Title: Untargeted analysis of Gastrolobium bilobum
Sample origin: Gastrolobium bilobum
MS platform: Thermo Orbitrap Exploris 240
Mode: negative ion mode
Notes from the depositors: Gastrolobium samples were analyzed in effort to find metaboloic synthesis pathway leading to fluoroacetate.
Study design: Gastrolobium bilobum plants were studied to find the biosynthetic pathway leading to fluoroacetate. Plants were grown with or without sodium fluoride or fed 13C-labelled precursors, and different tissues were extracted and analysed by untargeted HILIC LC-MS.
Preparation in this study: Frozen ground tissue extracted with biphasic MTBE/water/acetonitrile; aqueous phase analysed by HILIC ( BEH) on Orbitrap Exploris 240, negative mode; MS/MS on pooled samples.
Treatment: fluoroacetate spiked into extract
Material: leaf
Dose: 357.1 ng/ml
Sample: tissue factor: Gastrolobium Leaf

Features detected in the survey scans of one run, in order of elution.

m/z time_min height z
233.9296 2.08 4.3e5 -
50.5672 2.08 2.5e5 -
188.9418 2.08 1.7e5 -
390.8705 2.08 1.4e5 -
227.0609 2.08 1.0e5 -
185.9474 2.08 9.1e4 -
173.0092 2.08 8.1e4 -
96.7796 2.08 6.6e4 -
193.0354 2.08 5.1e4 -
477.1465 2.08 4.9e5 1
551.1828 2.08 3.8e5 1
59.2419 2.08 1.7e5 -
349.8671 2.08 1.7e5 -
249.9423 2.08 1.4e5 -
203.9367 2.08 8.4e4 -
439.0071 2.08 8.1e4 -
50.6787 2.08 4.5e4 -
729.2306 2.09 4.6e5 1
441.0336 2.09 2.0e5 -
642.0352 2.09 1.5e5 1
98.9068 2.09 1.2e5 -
441.0048 2.09 8.8e4 -
751.2122 2.09 5.2e4 -
487.1086 2.09 4.7e4 -
175.9419 2.09 9.2e4 -
432.1448 2.09 6.4e4 -
146.0346 2.09 5.0e4 -
401.1301 2.09 3.1e5 1
509.0212 2.09 8.9e4 -
459.1349 2.09 5.5e4 -
523.0892 2.09 3.1e5 -
469.1173 2.09 1.3e5 -
418.1202 2.09 1.3e5 -
163.0248 2.09 7.4e4 -
380.0868 2.09 6.5e4 -
190.8884 2.09 4.6e4 -
305.0127 2.10 1.1e5 -
591.0761 2.10 7.2e4 -
359.1196 2.10 4.7e5 1
505.1775 2.10 4.2e5 1
427.1069 2.10 3.5e5 1
376.1098 2.10 3.3e5 -
313.1141 2.10 2.3e5 -
349.0907 2.10 1.4e5 -
68.9958 2.10 1.2e5 -
435.8937 2.10 5.9e4 -
248.9604 2.10 3.1e5 -
394.8906 2.10 1.5e5 -
316.9479 2.10 1.4e5 -
281.0879 2.11 2.2e5 -
326.9034 2.11 1.5e5 -
349.0757 2.11 5.7e4 -
194.9886 2.11 5.5e4 -
367.9067 2.11 1.7e5 -
182.9982 2.11 8.8e4 -
207.0510 2.11 8.0e4 -
215.0329 2.11 7.8e4 -
349.0241 2.11 5.8e4 -
293.0491 2.11 4.9e4 -
327.0310 2.11 2.3e5 -
225.0616 2.11 2.0e5 -
145.0619 2.11 1.4e5 -
371.1195 2.11 1.3e5 -
213.0494 2.11 1.0e5 -
384.9353 2.11 8.6e4 -
281.0368 2.11 6.8e4 -
405.1014 2.11 4.6e5 -
395.0186 2.11 6.5e4 -
210.8840 2.11 5.1e4 -
319.0648 2.12 8.2e4 -
189.0404 2.12 5.4e4 -
250.0181 2.12 4.9e4 -
313.0307 2.12 8.3e4 -
446.1516 2.12 8.5e4 -
168.9894 2.12 7.5e4 -
375.9851 2.12 6.8e4 -
172.0227 2.13 4.2e5 -
318.0807 2.13 4.1e5 -
245.0337 2.13 4.0e5 -
244.9633 2.13 1.9e5 -
231.0599 2.13 1.5e5 -
307.9975 2.13 1.1e5 -
203.9602 2.13 9.2e4 -
116.9285 2.13 8.3e4 -
418.1565 2.13 5.5e4 -
189.0129 2.13 3.1e5 -
240.0102 2.13 2.0e5 -
82.9719 2.13 5.8e4 -
189.9970 2.13 5.9e4 -
184.9843 2.13 4.4e4 -
243.0346 2.13 1.3e5 -
405.0654 2.13 1.3e5 -
132.0415 2.13 9.5e4 -
311.0221 2.13 7.7e4 -
87.0087 2.14 1.2e5 -
175.0473 2.14 2.3e5 -
233.9297 2.14 2.0e5 -
288.9546 2.14 1.3e5 -
384.1230 2.14 1.0e5 -
231.9381 2.14 7.5e4 -
258.0707 2.14 6.1e4 -
375.0521 2.14 5.4e5 1
331.9843 2.14 1.7e5 -
413.0794 2.14 5.0e4 -
362.8753 2.14 4.7e4 -
271.9742 2.14 2.2e5 -
383.0835 2.14 1.6e5 -
273.9787 2.14 1.3e5 -
353.0691 2.14 1.2e5 -
421.0562 2.14 7.4e4 -
365.0213 2.14 7.2e4 -
391.8711 2.14 5.3e4 -
285.0816 2.14 2.4e5 -
345.0916 2.14 2.4e5 -
267.0212 2.14 2.2e5 -
230.9708 2.14 9.8e4 -
289.0397 2.14 7.4e4 -
287.0499 2.14 6.2e4 -
323.1097 2.14 5.9e4 -
133.0110 2.14 5.2e4 -
199.0336 2.15 5.3e5 1
216.0238 2.15 2.9e5 -
335.0086 2.15 1.3e5 -
344.9647 2.15 4.4e4 -
298.9584 2.15 5.5e4 -
402.9956 2.15 5.4e4 -
197.9632 2.15 1.5e5 -
182.9982 2.15 9.4e4 -
227.0584 2.15 8.2e4 -
91.0113 2.15 6.8e4 -
278.0380 2.15 5.2e4 -
226.8011 2.15 5.4e4 -
80.0016 2.15 5.3e4 -
366.9455 2.15 4.4e4 -
68.9958 2.16 1.2e5 -
155.8741 2.16 1.2e5 -
290.9523 2.16 8.1e4 -
250.0181 2.16 6.0e4 -
384.9353 2.16 5.3e4 -
395.0182 2.16 4.7e4 -
382.0733 2.16 4.5e4 -
188.9419 2.17 1.1e5 -
381.9458 2.17 7.2e4 -
315.0811 2.17 2.3e5 -
254.0518 2.17 1.8e5 -
147.0299 2.17 1.7e5 -
305.0492 2.17 1.7e5 -
331.9842 2.17 1.6e5 -
217.9918 2.17 1.1e5 -
286.9740 2.17 9.7e4 -
313.9582 2.17 9.3e4 -
338.1093 2.17 7.9e4 -
369.0005 2.17 5.7e4 -
302.0496 2.17 5.4e4 -
82.9719 2.17 4.9e4 -
185.9474 2.17 4.9e4 -
192.0534 2.17 4.7e4 -
229.9372 2.17 4.9e5 -
214.0333 2.17 4.4e5 -
390.8705 2.17 2.6e5 1
233.9294 2.17 2.1e5 -
337.0630 2.17 2.1e5 -
135.0299 2.17 1.5e5 -
245.9711 2.17 1.3e5 -
359.0450 2.17 1.3e5 -
68.9958 2.17 1.2e5 -
347.0596 2.17 1.1e5 -
360.0912 2.17 1.0e5 -
128.0353 2.17 9.7e4 -
115.0037 2.17 8.3e4 -
249.9424 2.17 8.1e4 -
186.9343 2.17 7.3e4 -
248.9218 2.17 4.8e4 -
129.9364 2.17 4.6e4 -
299.9191 2.17 5.1e5 1
236.0152 2.17 3.8e5 -
371.9901 2.17 9.5e4 -
168.0279 2.17 7.6e4 -
129.0193 2.17 7.3e4 -
427.0329 2.17 4.7e4 -
267.9529 2.17 4.4e4 -
343.0458 2.18 2.4e5 -
304.0028 2.18 2.1e5 -
105.0193 2.18 1.7e5 -
182.9782 2.18 1.0e5 -
161.0456 2.18 7.5e4 -
449.9330 2.18 4.6e4 -
128.9596 2.18 8.5e4 -
237.0616 2.18 6.1e4 -
180.9731 2.18 2.0e5 -
269.0879 2.18 1.2e5 -
258.9159 2.18 2.0e5 -
157.8719 2.18 8.8e4 -
204.0855 2.18 7.7e4 -
242.9436 2.18 5.9e4 -
290.9810 2.18 5.4e4 -
316.9480 2.19 1.6e5 -
68.9957 2.19 1.1e5 -
290.9711 2.19 8.6e4 -
349.8670 2.19 5.1e4 -
